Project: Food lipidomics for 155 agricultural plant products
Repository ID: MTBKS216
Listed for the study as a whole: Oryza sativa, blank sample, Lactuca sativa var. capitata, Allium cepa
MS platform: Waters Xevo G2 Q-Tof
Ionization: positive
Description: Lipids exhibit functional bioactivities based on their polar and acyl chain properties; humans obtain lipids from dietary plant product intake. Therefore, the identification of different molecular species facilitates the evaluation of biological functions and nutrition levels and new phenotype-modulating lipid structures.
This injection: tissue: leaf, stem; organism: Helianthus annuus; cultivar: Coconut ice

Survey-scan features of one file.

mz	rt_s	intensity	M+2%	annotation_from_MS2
265.195	22	3.5e3	-
227.107	22	2.1e3	-
263.129	22	1.9e3	-
211.132	22	1.8e3	-
159.119	22	1.7e3	-
245.080	22	1.7e3	-
375.106	24	6.9e3	-
401.156	24	3.1e3	-
173.132	24	1.7e3	-
345.096	25	5.6e4	-	Nevadensin, C18H16O7 [M+H]+
301.107	25	1.2e4	-
286.226	25	2.4e3	-
231.138	27	2.9e4	-	C15H19O2+
249.149	27	4.1e3	-
213.127	28	5.4e3	-
195.116	28	2.2e3	-
269.200	28	1.6e3	-
145.101	28	1.5e3	-
285.220	29	1.0e4	-
267.209	29	9.1e3	-
185.132	29	7.5e3	-
205.122	29	5.9e3	-
159.116	29	3.0e3	-
203.142	29	2.1e3	-
175.148	29	1.4e3	-
403.244	30	4.7e3	6
283.154	30	2.0e3	-
303.230	31	1.7e3	-
275.200	34	2.5e3	-
267.211	36	4.3e3	-
269.202	36	2.9e3	-
269.200	36	2.8e3	-
772.356	37	2.1e3	-
267.187	37	1.5e3	-
269.200	47	6.0e3	-
227.065	47	1.6e3	-
268.191	47	4.6e3	-
267.185	49	9.6e3	-
227.165	54	1.4e3	-
452.320	56	3.0e3	-
269.227	57	3.9e3	-
452.323	58	2.9e3	-
309.119	74	5.0e3	-
279.158	75	1.8e3	-
149.024	76	7.5e3	-
279.161	76	2.4e3	-
316.285	77	6.8e3	-
205.087	77	1.7e3	-
281.166	78	1.7e3	-
518.323	84	4.1e3	-
318.300	88	4.3e3	-
497.311	90	5.4e3	-
409.276	90	2.7e3	-
261.223	91	2.9e3	-
409.270	91	1.7e3	-
1051.621	94	2.1e3	-
515.324	94	2.0e3	-
537.303	94	7.0e3	9
353.268	95	2.1e4	-
532.348	95	1.1e4	7
521.340	96	1.8e3	-
553.274	96	1.6e3	-
520.339	101	7.0e3	6
342.302	101	1.4e3	-
478.295	103	1.6e3	-
546.365	107	2.8e3	-
487.297	107	8.6e3	5
545.351	107	2.8e3	-
547.355	107	1.5e3	-
504.322	108	1.7e4	4
228.233	110	3.4e3	-
995.803	110	7.5e3	-
995.554	110	6.4e3	-
995.302	110	3.6e3	-
740.458	112	3.2e3	-
741.455	113	1.6e3	-
496.340	114	9.4e3	-
454.292	115	2.3e3	-
497.343	115	2.8e3	-
497.337	117	1.6e3	-
601.424	117	1.4e3	-
991.803	117	1.2e4	-
991.552	117	1.2e4	-
1322.742	117	2.7e3	-
1321.408	117	1.9e3	-
992.304	118	6.9e3	-
991.301	118	4.8e3	-
1323.073	118	1.5e3	-
375.267	118	2.5e3	-
995.308	118	1.9e3	-
393.279	119	1.8e3	-
353.269	119	3.0e3	-
619.433	122	3.3e3	-
618.427	122	2.8e3	-
686.445	123	1.8e3	-
439.341	124	3.7e3	-
888.528	124	3.5e3	14
893.482	124	1.9e3	-
336.325	125	3.5e3	-
299.258	128	1.7e3	-
